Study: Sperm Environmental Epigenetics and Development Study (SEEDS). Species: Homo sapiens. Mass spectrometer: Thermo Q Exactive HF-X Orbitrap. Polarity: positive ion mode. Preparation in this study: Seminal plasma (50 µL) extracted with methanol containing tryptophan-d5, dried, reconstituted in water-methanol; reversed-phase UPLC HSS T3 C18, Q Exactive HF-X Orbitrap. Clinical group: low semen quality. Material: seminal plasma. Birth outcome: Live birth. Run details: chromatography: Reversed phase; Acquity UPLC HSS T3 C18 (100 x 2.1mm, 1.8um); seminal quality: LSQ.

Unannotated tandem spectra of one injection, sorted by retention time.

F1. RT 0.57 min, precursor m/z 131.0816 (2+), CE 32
strong (>30%): 84.0809 85.0845
medium (5-30%): 64.5630 78.5602 84.9267 84.9596 86.9430 101.5630 102.9377 129.1022 147.1138 185.0940
weak (<5%): 91.0526

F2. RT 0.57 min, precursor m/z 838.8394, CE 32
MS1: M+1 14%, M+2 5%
strong (>30%): 90.9768 158.9643 226.9517 362.9266 430.9142
medium (5-30%): 294.9386
weak (<5%): 498.9028

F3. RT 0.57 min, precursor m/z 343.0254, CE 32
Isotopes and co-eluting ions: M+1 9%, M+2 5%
strong (>30%): 207.0505
medium (5-30%): 191.0769

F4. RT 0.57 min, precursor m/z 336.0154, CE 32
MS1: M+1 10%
strong (>30%): 200.0407

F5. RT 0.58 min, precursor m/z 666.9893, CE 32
strong (>30%): 191.0768 327.0519
medium (5-30%): 106.9509 122.9247 174.9382 242.9256 258.8992 259.0644
weak (<5%): 190.9125 226.9510

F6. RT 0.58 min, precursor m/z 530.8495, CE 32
strong (>30%): 191.0769
medium (5-30%): 122.9248 258.8998 259.0641 325.9977 327.0522
weak (<5%): 242.9256

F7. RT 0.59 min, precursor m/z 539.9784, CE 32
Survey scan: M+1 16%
strong (>30%): 200.0406
medium (5-30%): 90.9770 112.8958 122.9247 186.9118 191.0765 207.0499 207.9728 268.0281 290.0107 328.8506 336.0134 350.8335 368.8478

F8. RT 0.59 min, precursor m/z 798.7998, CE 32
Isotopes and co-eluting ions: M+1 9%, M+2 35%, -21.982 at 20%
strong (>30%): 80.9480 112.8957 114.8932 150.0134 186.9122 191.0769 200.0405 216.9230 254.8990 322.8858 458.8670 526.8616
medium (5-30%): 96.9220 390.8821

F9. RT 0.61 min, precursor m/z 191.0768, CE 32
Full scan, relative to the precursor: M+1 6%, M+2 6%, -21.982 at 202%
strong (>30%): 191.0780
medium (5-30%): 111.0270 157.0329 173.0297
weak (<5%): 86.1227 110.0244 187.9268

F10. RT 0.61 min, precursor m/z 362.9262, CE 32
strong (>30%): 150.0148 177.0247 186.9122 207.9716 301.9365
medium (5-30%): 120.0032 164.9314 178.0287 199.9907 200.0418 215.9658 216.0157 235.0559 305.1202

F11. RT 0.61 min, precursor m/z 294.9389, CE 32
strong (>30%): 177.0252 179.0903 197.1008
medium (5-30%): 127.1047 137.0687 138.0507 167.9861 169.9862 175.1203 180.0754 235.0554 265.1110

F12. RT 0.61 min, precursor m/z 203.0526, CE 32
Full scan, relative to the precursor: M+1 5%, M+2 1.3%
strong (>30%): 203.0526
medium (5-30%): 129.1386
weak (<5%): 112.1117 136.0563

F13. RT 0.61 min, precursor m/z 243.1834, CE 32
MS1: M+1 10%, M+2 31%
strong (>30%): 104.1071

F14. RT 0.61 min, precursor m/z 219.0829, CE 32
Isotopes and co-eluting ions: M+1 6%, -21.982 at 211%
strong (>30%): 159.0507 219.0829
medium (5-30%): 177.0615
weak (<5%): 62.9818 84.0809 86.9928 159.0812 202.0549

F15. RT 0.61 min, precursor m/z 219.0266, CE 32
strong (>30%): 159.0507 177.0612
medium (5-30%): 62.9821 84.0808 86.9931 202.0572
weak (<5%): 130.0857

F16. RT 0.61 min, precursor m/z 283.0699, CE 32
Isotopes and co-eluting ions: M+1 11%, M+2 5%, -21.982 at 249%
strong (>30%): 283.0699
weak (<5%): 152.9590 239.0433

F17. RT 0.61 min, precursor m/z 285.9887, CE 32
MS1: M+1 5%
strong (>30%): 168.9642 180.9033 228.0367
medium (5-30%): 99.9073 106.0496 110.0726 150.0152 169.9863 226.9245

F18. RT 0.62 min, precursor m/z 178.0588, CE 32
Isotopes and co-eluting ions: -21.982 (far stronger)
strong (>30%): 94.7093 112.5860 178.0548

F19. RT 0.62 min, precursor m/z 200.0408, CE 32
strong (>30%): 60.0310 64.5655 87.0105

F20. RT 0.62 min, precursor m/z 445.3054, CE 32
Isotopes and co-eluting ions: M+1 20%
strong (>30%): 104.1071

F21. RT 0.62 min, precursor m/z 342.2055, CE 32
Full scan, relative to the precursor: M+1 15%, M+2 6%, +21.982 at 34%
strong (>30%): 104.1071

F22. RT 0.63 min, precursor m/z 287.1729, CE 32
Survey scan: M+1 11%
strong (>30%): 104.1071

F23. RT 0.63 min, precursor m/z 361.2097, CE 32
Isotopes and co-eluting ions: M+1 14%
strong (>30%): 104.1071

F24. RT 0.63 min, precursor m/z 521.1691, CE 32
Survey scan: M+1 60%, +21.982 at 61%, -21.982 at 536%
strong (>30%): 283.0698
medium (5-30%): 261.0877
weak (<5%): 262.0925

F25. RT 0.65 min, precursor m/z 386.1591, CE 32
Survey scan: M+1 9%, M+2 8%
strong (>30%): 184.0733 239.1058
weak (<5%): 56.2387 182.3891

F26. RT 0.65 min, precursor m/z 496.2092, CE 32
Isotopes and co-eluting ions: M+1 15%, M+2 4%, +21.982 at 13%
strong (>30%): 104.1067 258.1093

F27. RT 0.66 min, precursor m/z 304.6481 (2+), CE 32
strong (>30%): 74.0602 84.0808 129.1023 203.1029 378.1977
medium (5-30%): 84.0446 140.0705 142.9478 216.1341 216.9862 217.1174 231.0980 295.6420 304.6479

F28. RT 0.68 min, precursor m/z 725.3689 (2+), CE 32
strong (>30%): 725.3716
medium (5-30%): 101.0707 129.1023 644.3344
weak (<5%): 145.0617 216.1341 239.1534 240.1372 291.1656 378.2002 644.8420 672.8465 716.3718 716.8688

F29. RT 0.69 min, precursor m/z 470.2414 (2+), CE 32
strong (>30%): 470.2417
medium (5-30%): 84.0444 88.0394 101.0710 110.0715 129.1018 133.0608 244.0927 404.2166 412.7285 431.2727 461.7314 568.3323
weak (<5%): 425.7186

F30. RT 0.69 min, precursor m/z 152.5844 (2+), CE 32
strong (>30%): 84.0445 175.1191
medium (5-30%): 56.0498 60.0559 70.0653 85.0286 97.0647 98.0656 112.0871 116.0707 121.0684 129.5817 158.0921 176.1220

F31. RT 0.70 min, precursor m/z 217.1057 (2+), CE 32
strong (>30%): 84.0444 286.1512
medium (5-30%): 70.0652 102.0550 116.0707 175.1192 199.0955 287.1523 304.1611
weak (<5%): 154.0611 269.1232

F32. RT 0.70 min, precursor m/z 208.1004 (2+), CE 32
strong (>30%): 84.0445 286.1506
medium (5-30%): 70.0651 116.0706 143.5794 154.0611 175.1192 287.1511 304.1620
weak (<5%): 112.0873 158.0926 269.1242

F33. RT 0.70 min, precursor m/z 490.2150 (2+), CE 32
strong (>30%): 110.0714 490.2154
medium (5-30%): 84.0444 84.0808 88.0392 129.1023 133.0609 167.0926 195.0875 244.0929 276.1554 416.6887 481.2106 481.7075

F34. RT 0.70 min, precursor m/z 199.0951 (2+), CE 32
strong (>30%): 84.0444 286.1507
medium (5-30%): 70.0653 112.0870 116.0707 154.0621 227.1026 269.1257
weak (<5%): 175.1183 252.0960 287.1515

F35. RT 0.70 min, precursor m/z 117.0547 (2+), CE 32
strong (>30%): 58.0655 59.0732 69.0335 70.0652 71.0688 72.0809 73.0285 100.1124
medium (5-30%): 57.0338 71.0492 84.9597 99.0441 100.0759 117.0546

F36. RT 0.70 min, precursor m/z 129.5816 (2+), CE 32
strong (>30%): 83.0604 84.0445
medium (5-30%): 84.0807

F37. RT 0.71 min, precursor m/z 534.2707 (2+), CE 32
strong (>30%): 84.0445 110.0714 175.1191 388.1218 525.2645 525.7592
medium (5-30%): 101.0713 176.1213 290.1455 291.1512 431.2722 517.2139 526.2554 568.3359

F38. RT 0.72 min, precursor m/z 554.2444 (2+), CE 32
strong (>30%): 110.0714 129.1024 545.2397 545.7338 546.2324 554.2443
medium (5-30%): 84.0445 84.0809 101.0710 167.0927 195.0877 226.0823 276.1552 472.2066

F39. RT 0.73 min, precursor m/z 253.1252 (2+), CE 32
strong (>30%): 110.0714 235.1192
medium (5-30%): 116.0708 138.0665 156.0769 236.1221
weak (<5%): 111.0751 235.9421

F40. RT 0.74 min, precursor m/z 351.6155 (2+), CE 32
strong (>30%): 193.0498 232.0654 241.0709
medium (5-30%): 126.0551 130.5260 140.0019 145.0285 181.0495 181.5426 184.0444 190.5471 200.0228 223.0606 241.5726

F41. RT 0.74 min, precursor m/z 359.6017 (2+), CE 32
strong (>30%): 84.0444 126.0552 138.0549 141.0658 159.0765 186.0761 187.0713 204.0864 215.9953 257.0216
medium (5-30%): 102.0550 144.0657 173.9852 276.0164

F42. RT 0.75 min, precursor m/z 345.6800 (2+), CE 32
strong (>30%): 345.6802
medium (5-30%): 70.0653 74.0602 84.0445 102.0552 112.0875 166.1138 175.1194 203.1032 230.6350 323.6667 443.2341
weak (<5%): 56.0499 115.0871

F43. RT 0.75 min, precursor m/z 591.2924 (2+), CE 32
strong (>30%): 591.2938
medium (5-30%): 84.0446 87.0554 110.0716 129.1022 132.0770 226.0823 243.1090 431.2720 568.3334 582.7803 583.2761
weak (<5%): 101.0711 115.0506

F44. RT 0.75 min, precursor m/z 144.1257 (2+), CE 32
strong (>30%): 58.0657 69.0336 84.0811 98.0601 99.0441 100.0758 126.0548
medium (5-30%): 70.0651 72.0443 72.0810 81.0337 83.0490 84.0442 109.0280

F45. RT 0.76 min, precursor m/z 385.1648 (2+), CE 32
strong (>30%): 84.0443 87.0556 88.0395 110.0714 132.0768 156.0770 368.1398
medium (5-30%): 138.0544 204.0859 205.0904 226.0845 367.6474 395.1666 527.2206

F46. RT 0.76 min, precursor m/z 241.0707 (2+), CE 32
strong (>30%): 84.0445 130.0501

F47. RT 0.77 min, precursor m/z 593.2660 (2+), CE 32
strong (>30%): 593.2672
medium (5-30%): 87.0554 110.0715 159.0766 187.0717 253.0931 385.6989 390.2112 518.3072 529.2182 535.7516 584.2656 584.7573 633.3363

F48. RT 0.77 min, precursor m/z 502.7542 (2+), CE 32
strong (>30%): 84.0809 129.1023 493.7498 494.2486 502.7538
medium (5-30%): 84.0444 102.0549 130.0506 147.0763 186.1247 234.1075 373.7134 419.2274 618.3124

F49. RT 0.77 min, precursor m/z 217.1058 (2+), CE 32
strong (>30%): 84.0445 106.0500 175.1193
medium (5-30%): 70.0653 84.0809 102.0549 116.0706 130.0502 162.5871 185.5900 199.5874 208.5921 286.1510 304.1613

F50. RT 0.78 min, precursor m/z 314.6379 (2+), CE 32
strong (>30%): 84.0445 88.0394 110.0714 133.0600
medium (5-30%): 70.0288 221.1040 249.0976 267.6003 276.1111 282.8009 296.0744 302.4789 340.1857 368.1564

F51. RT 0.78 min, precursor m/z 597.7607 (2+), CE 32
strong (>30%): 597.7607
medium (5-30%): 84.0808 105.0662 110.0713 129.1020 181.0618 195.0873 216.0983 276.1546 524.2365 588.7563 589.2653 979.4147
weak (<5%): 524.7324

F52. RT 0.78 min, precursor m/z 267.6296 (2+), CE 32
strong (>30%): 110.0715 156.0770 176.0823 221.1033 249.0984
medium (5-30%): 84.0445 166.0608 204.0771 222.1048 250.1007
weak (<5%): 74.0599

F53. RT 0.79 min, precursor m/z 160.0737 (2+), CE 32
strong (>30%): 60.0809 96.0444 101.0598
medium (5-30%): 55.0545 83.0489 110.0714 114.0551 130.5561 132.0654 136.0762 142.0507 143.0341 156.0768 160.0724

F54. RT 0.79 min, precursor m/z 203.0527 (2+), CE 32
strong (>30%): 129.1387 203.0524
medium (5-30%): 84.0445 101.0707 112.1122 114.0671 115.0699 116.0707 126.0551 138.0550 140.0706 144.0659 168.0655
weak (<5%): 74.0601

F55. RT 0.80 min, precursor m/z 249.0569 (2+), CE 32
strong (>30%): 74.0601 102.0550 120.0656 148.0605 231.0976
medium (5-30%): 56.0497 84.0444 126.0553 130.0500 144.9812 158.9969 185.0924 186.0762 232.0818

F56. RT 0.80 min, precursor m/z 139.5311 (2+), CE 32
strong (>30%): 96.0444 97.0482
medium (5-30%): 69.0335 70.0368 82.0652 83.0685 84.0442 94.0653 98.0611 98.9753 112.0763 122.0606 126.0547 158.0130

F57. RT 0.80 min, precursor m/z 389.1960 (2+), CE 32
strong (>30%): 389.1962
medium (5-30%): 60.0446 70.0651 84.0445 112.0868 116.0710 143.0809 161.0921 166.1154 175.1189 230.6352
weak (<5%): 129.1024 171.0759 189.0874

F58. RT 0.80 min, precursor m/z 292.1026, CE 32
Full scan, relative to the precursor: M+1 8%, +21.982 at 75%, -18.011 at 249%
strong (>30%): 121.0286 126.0552 167.0340 197.0445 232.0818 274.0939 292.1067
medium (5-30%): 84.0445 130.0499 151.0393 172.0606 179.0337 196.0607 214.0713

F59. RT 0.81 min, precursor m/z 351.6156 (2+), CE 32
strong (>30%): 193.0502 232.0657 241.0711
medium (5-30%): 75.0443 126.0550 138.0553 139.0585 168.0656 184.0444 186.0766 204.0870 205.0906 223.0592 241.5724

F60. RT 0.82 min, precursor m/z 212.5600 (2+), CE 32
strong (>30%): 80.0495 85.0285 110.0715 121.0048 122.0126 131.0178 140.9860 141.0662 144.0077 158.0051 158.9959 166.0024 167.0101
medium (5-30%): 90.0551
